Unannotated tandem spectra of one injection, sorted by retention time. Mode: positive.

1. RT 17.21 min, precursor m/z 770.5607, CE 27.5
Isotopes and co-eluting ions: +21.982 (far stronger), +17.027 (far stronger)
184.0730|100
195.0025|10
86.0963|4
581.5312|2

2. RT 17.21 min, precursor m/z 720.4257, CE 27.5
184.0730|100
86.0962|4

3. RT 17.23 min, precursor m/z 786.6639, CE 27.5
184.0730|100
185.0765|25
186.0774|9
86.0963|4

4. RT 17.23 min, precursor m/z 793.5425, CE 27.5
184.0730|100
185.0765|21
604.5364|14
186.0774|10
652.5300|6
86.0963|5
95.0853|5
81.0698|4
109.1011|3
83.0854|3
603.5345|3
67.0543|2
69.0700|2
121.1010|2

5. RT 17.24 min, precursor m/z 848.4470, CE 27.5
184.0731|100
185.0766|15
575.5009|14
86.0963|6
186.0776|4
71.0854|2
81.0698|2
220.0366|2
95.0853|2

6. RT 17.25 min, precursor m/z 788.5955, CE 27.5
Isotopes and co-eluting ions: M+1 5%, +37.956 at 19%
184.0730|100
185.0765|43
186.0774|42
187.0807|9
603.5338|6
86.0963|4

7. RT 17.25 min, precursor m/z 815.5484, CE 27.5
184.0730|100
86.0963|5
675.5322|4
95.0854|4
81.0698|3
67.0543|3
630.5462|3
341.3047|2
342.3076|2

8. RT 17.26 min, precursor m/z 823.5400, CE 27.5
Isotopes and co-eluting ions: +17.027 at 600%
184.0730|100
185.0766|23
162.9553|16
186.0774|13
86.0963|10

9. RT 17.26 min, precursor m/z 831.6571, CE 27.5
184.0730|100
86.0962|7
146.9814|6
648.5010|5
124.9996|2
355.0686|2

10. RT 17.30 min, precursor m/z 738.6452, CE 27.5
184.0730|100
86.0964|3

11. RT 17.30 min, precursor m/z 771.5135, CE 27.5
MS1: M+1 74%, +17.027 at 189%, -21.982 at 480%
184.0730|100
195.0026|92
185.0766|10
577.5189|9
86.0962|4
599.4969|3
176.9917|3
83.0853|2
57.0701|2
81.0699|2

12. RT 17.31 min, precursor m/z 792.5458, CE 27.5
184.0730|100
86.0963|4

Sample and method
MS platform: Thermo Q Exactive Orbitrap
Method: positive mode
Run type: pooled QC
Sample: material: Heart; sample source: Heart; genotype: CHCHD10 S55L Het; chromatography: Reversed phase; Imtakt Cadenza CD-C18 (150 x 2.1mm, 3um)
Project: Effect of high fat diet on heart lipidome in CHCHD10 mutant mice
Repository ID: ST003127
